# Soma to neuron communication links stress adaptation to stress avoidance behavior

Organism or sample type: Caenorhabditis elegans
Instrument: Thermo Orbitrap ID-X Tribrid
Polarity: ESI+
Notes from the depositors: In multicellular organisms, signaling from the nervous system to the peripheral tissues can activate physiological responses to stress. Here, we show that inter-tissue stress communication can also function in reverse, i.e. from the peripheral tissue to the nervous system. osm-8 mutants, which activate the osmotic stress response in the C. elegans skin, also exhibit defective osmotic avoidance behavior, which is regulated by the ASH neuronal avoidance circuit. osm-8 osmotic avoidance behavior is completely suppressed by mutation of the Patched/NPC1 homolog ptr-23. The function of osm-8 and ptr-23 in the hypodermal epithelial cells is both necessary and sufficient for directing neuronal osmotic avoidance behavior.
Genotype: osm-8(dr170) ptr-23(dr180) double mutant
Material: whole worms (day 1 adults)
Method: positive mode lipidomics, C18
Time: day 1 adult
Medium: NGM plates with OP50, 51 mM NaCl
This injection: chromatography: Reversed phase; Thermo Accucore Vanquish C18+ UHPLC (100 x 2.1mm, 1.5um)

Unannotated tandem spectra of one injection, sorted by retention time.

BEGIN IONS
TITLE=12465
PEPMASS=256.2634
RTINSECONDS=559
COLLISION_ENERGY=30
70.596 22
80.062 18
152.562 21
256.264 100
END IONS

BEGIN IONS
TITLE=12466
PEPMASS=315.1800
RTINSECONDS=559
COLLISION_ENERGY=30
54.235 89
108.618 100
267.858 95
269.672 91
END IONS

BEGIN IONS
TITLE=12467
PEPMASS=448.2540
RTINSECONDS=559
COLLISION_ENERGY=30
68.235 29
75.693 30
80.441 31
88.112 100
122.898 33
137.388 30
175.121 39
203.473 35
END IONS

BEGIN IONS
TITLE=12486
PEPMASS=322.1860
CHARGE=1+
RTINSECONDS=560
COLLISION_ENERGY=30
50.168 86
69.347 94
89.698 82
132.297 89
283.378 86
307.621 77
309.748 100
END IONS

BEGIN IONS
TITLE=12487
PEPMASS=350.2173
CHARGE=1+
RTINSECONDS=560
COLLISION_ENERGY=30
74.261 80
101.922 71
145.653 70
181.838 61
248.664 100
END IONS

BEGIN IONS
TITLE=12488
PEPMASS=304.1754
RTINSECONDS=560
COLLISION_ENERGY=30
56.277 89
57.057 91
62.965 92
82.733 100
125.301 89
140.247 85
180.135 97
END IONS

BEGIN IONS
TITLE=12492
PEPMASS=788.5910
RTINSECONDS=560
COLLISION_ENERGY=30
107.085 5
155.167 5
184.073 100
497.512 5
670.844 5
730.534 9
END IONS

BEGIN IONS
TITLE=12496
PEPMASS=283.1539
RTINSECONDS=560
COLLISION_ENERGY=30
52.341 93
115.764 98
122.020 100
268.396 91
END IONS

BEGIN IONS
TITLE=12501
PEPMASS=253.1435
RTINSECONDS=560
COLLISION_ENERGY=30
67.667 80
68.714 87
70.350 84
132.530 100
138.318 84
209.746 87
228.729 86
END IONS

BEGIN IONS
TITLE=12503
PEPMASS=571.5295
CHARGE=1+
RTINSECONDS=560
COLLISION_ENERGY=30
80.788 75
85.617 89
89.060 100
97.548 83
144.199 86
246.972 83
256.324 80
END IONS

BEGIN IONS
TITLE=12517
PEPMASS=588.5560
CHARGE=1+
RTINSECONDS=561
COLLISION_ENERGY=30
111.116 100
125.133 78
155.810 76
541.926 76
END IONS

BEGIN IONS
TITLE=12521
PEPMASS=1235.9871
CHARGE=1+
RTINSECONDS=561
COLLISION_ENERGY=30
184.073 100
672.108 7
947.945 9
1138.354 9
END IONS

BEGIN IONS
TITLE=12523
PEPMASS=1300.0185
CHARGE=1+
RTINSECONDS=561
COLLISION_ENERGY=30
184.073 100
195.839 8
297.899 11
408.950 8
811.248 10
832.582 11
END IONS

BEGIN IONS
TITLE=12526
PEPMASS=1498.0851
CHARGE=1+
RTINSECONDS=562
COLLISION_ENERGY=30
184.073 100
185.077 6
730.537 5
END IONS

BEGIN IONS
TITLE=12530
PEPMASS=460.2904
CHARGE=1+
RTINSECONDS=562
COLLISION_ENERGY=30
51.644 61
62.148 67
147.703 60
159.065 100
END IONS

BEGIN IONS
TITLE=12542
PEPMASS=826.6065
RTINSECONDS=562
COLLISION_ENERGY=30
184.073 100
768.554 8
END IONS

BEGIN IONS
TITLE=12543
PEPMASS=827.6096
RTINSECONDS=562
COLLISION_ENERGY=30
146.982 58
184.073 56
185.077 6
623.503 11
645.347 4
645.485 100
769.474 28
END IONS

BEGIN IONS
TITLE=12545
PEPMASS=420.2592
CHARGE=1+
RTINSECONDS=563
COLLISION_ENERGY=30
83.432 84
85.099 93
200.619 96
254.623 95
339.835 100
END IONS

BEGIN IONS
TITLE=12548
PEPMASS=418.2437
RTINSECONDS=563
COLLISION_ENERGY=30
51.966 95
59.916 91
165.972 83
173.193 96
240.968 100
329.364 81
347.357 84
END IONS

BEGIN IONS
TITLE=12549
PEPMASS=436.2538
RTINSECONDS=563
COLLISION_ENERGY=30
73.903 56
149.023 100
158.105 61
279.241 58
END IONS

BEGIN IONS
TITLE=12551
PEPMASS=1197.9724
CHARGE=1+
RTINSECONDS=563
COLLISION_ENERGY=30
184.073 100
278.778 19
487.178 22
1086.025 18
END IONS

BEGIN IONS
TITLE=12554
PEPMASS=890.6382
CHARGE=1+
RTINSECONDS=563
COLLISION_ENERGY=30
95.107 16
184.073 100
185.077 23
452.888 15
END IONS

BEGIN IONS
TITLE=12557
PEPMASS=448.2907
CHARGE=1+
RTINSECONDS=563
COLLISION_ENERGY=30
59.336 51
67.123 59
73.696 59
79.046 69
88.112 100
148.248 59
329.470 65
334.072 60
END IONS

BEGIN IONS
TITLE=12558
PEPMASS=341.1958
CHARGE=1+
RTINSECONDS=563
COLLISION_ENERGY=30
53.260 100
55.629 90
84.692 94
233.885 84
END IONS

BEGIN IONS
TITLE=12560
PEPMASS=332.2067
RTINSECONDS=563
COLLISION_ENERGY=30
57.052 77
199.056 94
260.942 100
292.303 97
END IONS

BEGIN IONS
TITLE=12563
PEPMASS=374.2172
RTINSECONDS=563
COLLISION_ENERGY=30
115.194 100
169.238 100
220.740 98
END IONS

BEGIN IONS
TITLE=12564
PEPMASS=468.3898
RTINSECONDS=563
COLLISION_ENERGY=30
52.049 7
62.060 8
102.091 4
311.295 25
328.321 21
368.352 100
369.356 5
END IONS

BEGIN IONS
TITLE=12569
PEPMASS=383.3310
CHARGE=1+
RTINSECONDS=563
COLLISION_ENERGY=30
76.900 23
205.008 20
373.953 21
383.333 100
END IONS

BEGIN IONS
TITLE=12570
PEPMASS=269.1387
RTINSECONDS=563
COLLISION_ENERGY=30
58.073 92
93.083 79
111.702 100
137.454 83
END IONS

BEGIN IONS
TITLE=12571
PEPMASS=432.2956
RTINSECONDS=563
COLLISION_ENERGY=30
59.031 75
63.094 75
82.075 64
88.112 100
197.845 78
END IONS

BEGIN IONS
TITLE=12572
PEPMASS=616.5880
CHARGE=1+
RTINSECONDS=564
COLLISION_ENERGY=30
161.918 81
180.397 95
208.116 96
449.149 100
END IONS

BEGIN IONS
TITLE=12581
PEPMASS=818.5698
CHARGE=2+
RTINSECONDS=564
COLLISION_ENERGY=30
184.073 100
END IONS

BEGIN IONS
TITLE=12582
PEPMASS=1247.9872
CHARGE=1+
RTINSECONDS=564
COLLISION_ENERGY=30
138.980 18
184.073 100
347.988 16
1111.937 20
END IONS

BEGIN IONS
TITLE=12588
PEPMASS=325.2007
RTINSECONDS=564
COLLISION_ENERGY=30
50.107 100
55.280 96
76.005 90
297.997 91
END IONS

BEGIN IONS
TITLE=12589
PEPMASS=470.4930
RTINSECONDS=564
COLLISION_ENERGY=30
368.353 31
369.356 58
370.358 100
END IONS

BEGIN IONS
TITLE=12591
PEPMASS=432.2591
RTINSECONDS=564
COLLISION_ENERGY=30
88.112 100
88.922 45
101.751 52
140.236 55
315.396 46
END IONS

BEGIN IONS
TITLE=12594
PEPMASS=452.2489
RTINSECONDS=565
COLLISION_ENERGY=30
89.060 100
235.525 97
END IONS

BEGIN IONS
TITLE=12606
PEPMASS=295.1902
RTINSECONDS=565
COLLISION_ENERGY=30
113.057 87
154.965 100
248.761 98
END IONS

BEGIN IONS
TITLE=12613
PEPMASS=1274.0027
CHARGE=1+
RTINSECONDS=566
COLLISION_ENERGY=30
184.073 100
289.335 13
292.857 12
456.188 15
740.092 14
END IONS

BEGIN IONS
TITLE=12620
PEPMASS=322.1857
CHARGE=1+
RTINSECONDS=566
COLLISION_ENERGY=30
53.710 100
133.756 87
END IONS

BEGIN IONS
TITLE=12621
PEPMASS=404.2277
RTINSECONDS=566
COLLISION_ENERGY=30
54.189 100
59.138 89
62.744 93
93.184 90
125.337 82
224.883 84
END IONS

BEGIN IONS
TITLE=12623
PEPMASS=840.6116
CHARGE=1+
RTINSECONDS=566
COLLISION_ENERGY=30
106.274 18
184.073 100
238.574 20
288.111 19
769.733 21
END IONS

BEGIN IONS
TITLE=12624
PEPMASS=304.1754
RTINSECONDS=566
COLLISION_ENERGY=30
73.223 87
136.854 100
261.110 89
END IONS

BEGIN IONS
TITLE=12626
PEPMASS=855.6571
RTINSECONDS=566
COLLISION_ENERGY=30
122.010 16
146.982 91
167.073 16
184.073 52
402.126 16
650.525 26
671.511 22
672.506 100
796.491 39
END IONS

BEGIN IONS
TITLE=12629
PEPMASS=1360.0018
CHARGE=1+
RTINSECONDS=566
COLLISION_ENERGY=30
168.352 38
184.073 100
532.575 34
END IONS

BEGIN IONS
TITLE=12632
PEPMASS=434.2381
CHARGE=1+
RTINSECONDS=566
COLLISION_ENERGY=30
108.987 86
163.850 100
233.148 81
383.105 87
END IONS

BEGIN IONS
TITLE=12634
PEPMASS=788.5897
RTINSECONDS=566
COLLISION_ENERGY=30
137.074 24
184.074 100
375.715 23
489.903 23
END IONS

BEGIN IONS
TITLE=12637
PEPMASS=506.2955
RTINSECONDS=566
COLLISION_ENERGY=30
70.198 87
79.533 94
88.305 81
106.119 100
116.409 85
156.983 79
303.835 82
END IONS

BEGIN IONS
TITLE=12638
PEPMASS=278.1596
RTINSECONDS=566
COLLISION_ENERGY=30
108.237 71
112.223 75
115.076 86
149.024 100
162.136 72
174.766 79
222.541 67
END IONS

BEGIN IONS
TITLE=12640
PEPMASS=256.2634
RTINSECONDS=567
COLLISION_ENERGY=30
75.712 20
85.825 20
110.050 19
111.081 20
216.674 17
256.263 100
END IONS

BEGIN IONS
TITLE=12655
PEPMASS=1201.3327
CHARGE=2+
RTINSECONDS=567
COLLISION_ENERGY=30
184.073 100
189.212 8
483.467 9
645.487 14
646.512 8
660.322 9
693.172 8
806.557 10
1374.022 10
1948.930 9
END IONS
